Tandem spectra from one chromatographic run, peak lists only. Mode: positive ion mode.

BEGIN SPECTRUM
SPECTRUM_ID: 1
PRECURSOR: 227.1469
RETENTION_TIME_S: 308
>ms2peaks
moz:40.9623; int:17.21 | moz:60.0816; int:17.21 | moz:84.0843; int:100.00 |
moz:85.0329; int:34.42 | moz:95.0589; int:34.42 | moz:102.9725; int:17.21 |
moz:107.0930; int:17.21 | moz:110.0790; int:17.21 | moz:136.0605; int:17.21 |
moz:149.9380; int:14.76 | moz:153.0638; int:14.76 | moz:158.1334; int:17.21 |
moz:160.9059; int:14.76 | moz:163.8069; int:14.76 | moz:165.8602; int:14.76 |
moz:166.0720; int:14.76 | moz:167.8753; int:14.76 | moz:170.8675; int:14.76 |
moz:175.0259; int:14.76 | moz:175.8691; int:14.76 | moz:179.1966; int:14.76 |
moz:180.2007; int:14.76 | moz:181.0734; int:14.76 | moz:182.0846; int:14.76 |
moz:182.9238; int:14.76 | moz:184.0794; int:14.76 | moz:186.0160; int:14.76 |
moz:188.1323; int:14.76 | moz:192.2080; int:14.76 | moz:194.9533; int:14.76 |
moz:199.2406; int:17.21 | moz:201.2292; int:14.76 | moz:202.7612; int:14.76 |
moz:204.1524; int:17.21 | moz:204.9685; int:14.76 | moz:205.0993; int:14.76
END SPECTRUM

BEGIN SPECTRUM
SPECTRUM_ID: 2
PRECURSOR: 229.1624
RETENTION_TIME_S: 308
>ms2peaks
moz:57.0320; int:21.42 | moz:58.0629; int:25.00 | moz:59.0750; int:21.42 |
moz:59.8966; int:21.42 | moz:62.0396; int:21.42 | moz:63.0265; int:21.42 |
moz:65.0814; int:21.42 | moz:70.0667; int:100.00 | moz:84.0791; int:25.00 |
moz:90.0381; int:25.00 | moz:95.0548; int:25.00 | moz:111.0765; int:25.00 |
moz:114.0556; int:25.00 | moz:114.8916; int:25.00 | moz:141.8803; int:25.00 |
moz:142.0947; int:100.00 | moz:145.1227; int:21.42 | moz:146.9246; int:25.00 |
moz:148.8318; int:21.42 | moz:149.1749; int:21.42 | moz:152.1159; int:21.42 |
moz:155.9145; int:21.42 | moz:161.0004; int:25.00 | moz:163.1313; int:21.42 |
moz:164.8861; int:21.42 | moz:169.0409; int:21.42 | moz:169.9282; int:21.42 |
moz:170.8932; int:21.42 | moz:171.0604; int:21.42 | moz:171.9715; int:21.42 |
moz:173.0329; int:21.42 | moz:176.1152; int:21.42 | moz:177.0022; int:21.42 |
moz:183.1006; int:25.00 | moz:191.2117; int:21.42 | moz:229.1661; int:50.00
END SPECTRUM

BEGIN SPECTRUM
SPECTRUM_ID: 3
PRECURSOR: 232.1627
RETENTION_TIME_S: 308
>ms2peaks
moz:40.0180; int:8.00 | moz:41.0559; int:9.33 | moz:59.0231; int:9.33 |
moz:73.0517; int:9.33 | moz:85.0303; int:100.00 | moz:87.1203; int:8.00 |
moz:88.0146; int:8.00 | moz:89.0248; int:8.00 | moz:151.1502; int:8.00 |
moz:155.1871; int:8.00 | moz:155.9601; int:8.00 | moz:157.0026; int:8.00 |
moz:160.8542; int:8.00 | moz:161.1271; int:9.33 | moz:161.8021; int:8.00 |
moz:163.2103; int:18.66 | moz:168.1996; int:8.00 | moz:169.8879; int:8.00 |
moz:170.0363; int:8.00 | moz:171.0494; int:8.00 | moz:174.9887; int:8.00 |
moz:176.8882; int:9.33 | moz:180.1385; int:8.00 | moz:180.7823; int:8.00 |
moz:182.0865; int:8.00 | moz:182.8136; int:8.00 | moz:184.2224; int:8.00 |
moz:184.8238; int:8.00 | moz:186.0869; int:8.00 | moz:186.1905; int:8.00 |
moz:190.9844; int:8.00 | moz:191.1709; int:8.00 | moz:198.1589; int:8.00 |
moz:198.9193; int:8.00 | moz:201.9236; int:8.00 | moz:206.9208; int:8.00
END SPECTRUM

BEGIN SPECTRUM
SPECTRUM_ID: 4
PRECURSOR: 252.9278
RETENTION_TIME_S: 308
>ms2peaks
moz:43.0120; int:42.85 | moz:47.9987; int:42.85 | moz:54.0669; int:42.85 |
moz:55.0750; int:42.85 | moz:76.9657; int:42.85 | moz:81.0426; int:50.00 |
moz:94.9329; int:50.00 | moz:96.0825; int:100.00 | moz:98.9748; int:50.00 |
moz:111.0617; int:50.00 | moz:123.0625; int:50.00 | moz:124.1093; int:50.00 |
moz:145.9875; int:50.00 | moz:162.8819; int:50.00 | moz:166.1245; int:42.85 |
moz:171.9918; int:42.85 | moz:175.2193; int:42.85 | moz:176.8957; int:50.00 |
moz:177.8184; int:42.85 | moz:178.1540; int:42.85 | moz:178.8713; int:50.00 |
moz:179.0950; int:50.00 | moz:181.0148; int:42.85 | moz:181.9993; int:42.85 |
moz:183.0930; int:42.85 | moz:184.1633; int:50.00 | moz:184.8964; int:42.85 |
moz:186.0102; int:42.85 | moz:189.1070; int:42.85 | moz:189.9719; int:42.85 |
moz:190.1075; int:42.85 | moz:196.0911; int:42.85 | moz:197.0645; int:42.85 |
moz:200.1919; int:50.00 | moz:202.1293; int:42.85 | moz:214.0815; int:42.85
END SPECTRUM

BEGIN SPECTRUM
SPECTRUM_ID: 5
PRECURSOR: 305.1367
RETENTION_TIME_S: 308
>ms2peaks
moz:83.0629; int:39.99 | moz:95.0672; int:20.00 | moz:110.0731; int:100.00 |
moz:112.0979; int:39.99 | moz:120.0566; int:20.00 | moz:122.0621; int:20.00 |
moz:123.0719; int:20.00 | moz:124.0795; int:100.00 | moz:138.9014; int:20.00 |
moz:139.0521; int:20.00 | moz:140.0033; int:20.00 | moz:149.0720; int:20.00 |
moz:150.0620; int:100.00 | moz:152.0812; int:39.99 | moz:156.0725; int:20.00 |
moz:169.0299; int:20.00 | moz:174.9589; int:20.00 | moz:199.0918; int:39.99 |
moz:200.0885; int:39.99 | moz:203.1116; int:20.00 | moz:204.1243; int:20.00 |
moz:207.1594; int:20.00 | moz:214.1082; int:39.99 | moz:215.0820; int:39.99 |
moz:216.1303; int:20.00 | moz:217.0921; int:20.00 | moz:225.0721; int:20.00 |
moz:226.1043; int:39.99 | moz:232.1200; int:39.99 | moz:243.1420; int:60.01 |
moz:244.1203; int:39.99 | moz:252.0870; int:39.99 | moz:259.1308; int:39.99 |
moz:261.1550; int:39.99 | moz:270.1036; int:100.00 | moz:288.1120; int:60.01
END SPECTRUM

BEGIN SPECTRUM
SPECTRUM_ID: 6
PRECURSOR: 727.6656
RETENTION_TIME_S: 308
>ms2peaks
moz:94.9315; int:66.65 | moz:150.0568; int:33.33 | moz:176.8807; int:100.00 |
moz:178.8807; int:66.65 | moz:243.0916; int:33.33 | moz:270.0944; int:33.33 |
moz:275.1599; int:33.33 | moz:356.3259; int:33.33 | moz:450.3088; int:28.56 |
moz:479.5106; int:28.56 | moz:484.6544; int:28.56 | moz:485.0041; int:28.56 |
moz:494.5148; int:66.65 | moz:521.1921; int:28.56 | moz:522.4763; int:28.56 |
moz:523.7942; int:66.65 | moz:524.1706; int:28.56 | moz:525.8064; int:28.56 |
moz:526.7123; int:28.56 | moz:528.6009; int:28.56 | moz:529.8618; int:28.56 |
moz:530.0915; int:28.56 | moz:530.6287; int:28.56 | moz:531.7527; int:28.56 |
moz:531.8759; int:28.56 | moz:532.9232; int:28.56 | moz:535.4568; int:28.56 |
moz:543.6341; int:28.56 | moz:544.1585; int:28.56 | moz:548.7019; int:28.56 |
moz:549.0510; int:28.56 | moz:549.6932; int:28.56 | moz:569.8287; int:33.33 |
moz:675.2849; int:33.33 | moz:698.0393; int:33.33 | moz:710.2825; int:33.33
END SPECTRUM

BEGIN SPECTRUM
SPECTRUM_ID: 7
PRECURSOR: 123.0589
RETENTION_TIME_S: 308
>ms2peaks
moz:40.0206; int:2.39 | moz:41.0271; int:9.58 | moz:41.9149; int:2.39 |
moz:42.0342; int:100.00 | moz:51.0313; int:2.05 | moz:52.0179; int:2.05 |
moz:53.0385; int:7.18 | moz:54.0680; int:2.05 | moz:55.0604; int:4.79 |
moz:56.0524; int:2.39 | moz:57.0585; int:7.18 | moz:58.0693; int:2.39 |
moz:59.0750; int:2.39 | moz:61.0320; int:2.05 | moz:70.0678; int:2.05 |
moz:72.0820; int:15.33 | moz:72.8872; int:2.05 | moz:73.0229; int:2.05 |
moz:76.8942; int:2.05 | moz:77.0434; int:2.39 | moz:78.0372; int:11.98 |
moz:79.0448; int:2.39 | moz:80.0525; int:50.00 | moz:80.8960; int:2.05 |
moz:81.0439; int:2.05 | moz:82.0503; int:4.79 | moz:84.9266; int:2.05 |
moz:85.9659; int:2.05 | moz:87.0115; int:2.05 | moz:94.0695; int:4.79 |
moz:95.0274; int:2.39 | moz:96.0494; int:2.05 | moz:106.0325; int:2.39 |
moz:109.0067; int:2.39 | moz:118.0921; int:2.39 | moz:123.0625; int:7.18
END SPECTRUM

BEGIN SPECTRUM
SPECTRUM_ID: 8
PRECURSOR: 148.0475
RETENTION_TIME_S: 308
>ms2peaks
moz:41.0397; int:3.94 | moz:41.9103; int:1.69 | moz:44.0496; int:1.69 |
moz:44.9825; int:9.84 | moz:46.9953; int:20.43 | moz:53.0385; int:1.69 |
moz:57.0744; int:1.97 | moz:58.0651; int:3.94 | moz:59.0761; int:1.69 |
moz:59.9651; int:1.69 | moz:60.0904; int:1.97 | moz:62.0108; int:1.69 |
moz:63.0655; int:1.69 | moz:63.8964; int:1.69 | moz:64.9250; int:1.69 |
moz:65.0406; int:1.69 | moz:67.0576; int:1.69 | moz:74.0073; int:100.00 |
moz:80.0550; int:1.97 | moz:84.0882; int:1.97 | moz:85.0640; int:1.97 |
moz:87.0128; int:1.97 | moz:88.0212; int:11.43 | moz:99.8548; int:1.69 |
moz:102.0051; int:17.10 | moz:106.9084; int:1.69 | moz:110.0893; int:1.69 |
moz:115.0333; int:1.69 | moz:119.0562; int:1.69 | moz:120.0119; int:3.94 |
moz:121.1586; int:1.69 | moz:122.8833; int:1.69 | moz:123.9559; int:1.69 |
moz:133.0253; int:3.94 | moz:139.9784; int:1.97 | moz:148.0459; int:3.94
END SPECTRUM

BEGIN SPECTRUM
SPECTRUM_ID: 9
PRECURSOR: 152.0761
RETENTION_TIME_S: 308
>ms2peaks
moz:41.0388; int:17.14 | moz:42.9678; int:17.14 | moz:45.9234; int:17.14 |
moz:46.9953; int:17.14 | moz:51.0112; int:17.14 | moz:53.0405; int:20.00 |
moz:56.0513; int:39.99 | moz:56.8920; int:17.14 | moz:59.0501; int:17.14 |
moz:60.0838; int:17.14 | moz:61.0089; int:17.14 | moz:62.0186; int:17.14 |
moz:63.0064; int:79.98 | moz:64.0110; int:17.14 | moz:73.8780; int:17.14 |
moz:74.0073; int:60.01 | moz:75.1031; int:17.14 | moz:77.0434; int:39.99 |
moz:79.0523; int:20.00 | moz:88.0278; int:20.00 | moz:89.0314; int:20.00 |
moz:102.0931; int:17.14 | moz:106.0687; int:20.00 | moz:107.0770; int:100.00 |
moz:108.0828; int:20.00 | moz:111.0262; int:17.14 | moz:111.9224; int:17.14 |
moz:112.9297; int:17.14 | moz:116.0545; int:17.14 | moz:121.0905; int:17.14 |
moz:123.1015; int:17.14 | moz:124.0780; int:17.14 | moz:124.9577; int:17.14 |
moz:129.1188; int:17.14 | moz:134.0630; int:79.98 | moz:135.0265; int:20.00
END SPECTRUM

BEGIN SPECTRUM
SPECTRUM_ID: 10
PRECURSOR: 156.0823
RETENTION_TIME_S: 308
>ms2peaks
moz:40.0357; int:4.69 | moz:40.9632; int:5.47 | moz:43.0184; int:4.69 |
moz:44.0514; int:4.69 | moz:46.0387; int:4.69 | moz:47.0656; int:4.69 |
moz:50.9270; int:4.69 | moz:52.9843; int:4.69 | moz:55.0468; int:5.47 |
moz:56.0513; int:16.41 | moz:56.9683; int:5.47 | moz:58.0501; int:5.47 |
moz:68.0533; int:5.47 | moz:69.0096; int:5.47 | moz:72.0855; int:10.94 |
moz:81.0490; int:10.94 | moz:82.0567; int:16.41 | moz:83.0642; int:94.78 |
moz:85.0847; int:10.94 | moz:91.9767; int:4.69 | moz:93.0473; int:48.05 |
moz:95.0603; int:16.41 | moz:96.0618; int:5.47 | moz:97.0409; int:5.47 |
moz:101.0902; int:4.69 | moz:107.0799; int:4.69 | moz:109.9051; int:4.69 |
moz:110.0761; int:100.00 | moz:112.0563; int:5.47 | moz:114.0721; int:4.69 |
moz:115.1403; int:4.69 | moz:116.0303; int:4.69 | moz:119.9242; int:4.69 |
moz:121.9922; int:4.69 | moz:123.8918; int:4.69 | moz:138.0645; int:5.47
END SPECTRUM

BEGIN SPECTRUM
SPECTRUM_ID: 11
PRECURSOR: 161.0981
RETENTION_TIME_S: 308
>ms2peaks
moz:42.0351; int:100.00 | moz:43.0194; int:9.31 | moz:45.0372; int:6.20 |
moz:53.0150; int:3.10 | moz:54.0359; int:3.10 | moz:56.0503; int:79.30 |
moz:57.0362; int:15.52 | moz:57.8970; int:3.10 | moz:58.0661; int:12.41 |
moz:70.0678; int:12.41 | moz:71.0630; int:22.23 | moz:72.0486; int:9.31 |
moz:74.0605; int:75.54 | moz:76.0438; int:12.41 | moz:76.9645; int:3.10 |
moz:79.0298; int:6.20 | moz:82.0694; int:3.10 | moz:83.0616; int:3.10 |
moz:84.0456; int:9.31 | moz:93.0445; int:3.10 | moz:97.0824; int:3.10 |
moz:98.0597; int:26.73 | moz:99.0601; int:9.31 | moz:100.0444; int:6.20 |
moz:102.0547; int:12.41 | moz:103.0296; int:3.10 | moz:110.0775; int:3.10 |
moz:115.0936; int:3.10 | moz:117.0665; int:9.31 | moz:117.9287; int:2.66 |
moz:118.9198; int:2.66 | moz:120.0674; int:3.10 | moz:125.0725; int:3.10 |
moz:126.0583; int:3.10 | moz:143.0848; int:6.20 | moz:144.0682; int:6.20
END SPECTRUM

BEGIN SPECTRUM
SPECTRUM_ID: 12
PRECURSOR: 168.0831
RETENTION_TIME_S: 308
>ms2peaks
moz:41.0388; int:1.70 | moz:56.0503; int:1.80 | moz:68.0498; int:15.33 |
moz:80.0525; int:1.29 | moz:81.0464; int:1.29 | moz:82.0567; int:5.86 |
moz:83.0629; int:3.84 | moz:95.0630; int:100.00 | moz:97.0783; int:7.90 |
moz:107.0625; int:9.74 | moz:109.0654; int:10.06 | moz:124.0905; int:7.53
END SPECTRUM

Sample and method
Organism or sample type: Homo sapiens
Acquired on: ABI Sciex 6600 TripleTOF
Sample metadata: material: breast cancer cells; genotype: wild type; strain: MCF-7; chromatography: Reversed phase; ACQUITY UPLC BEH Amide (100 x 2.1mm,1.7um); treatment: Wild-type; sample source: MCF-7 cell
Project: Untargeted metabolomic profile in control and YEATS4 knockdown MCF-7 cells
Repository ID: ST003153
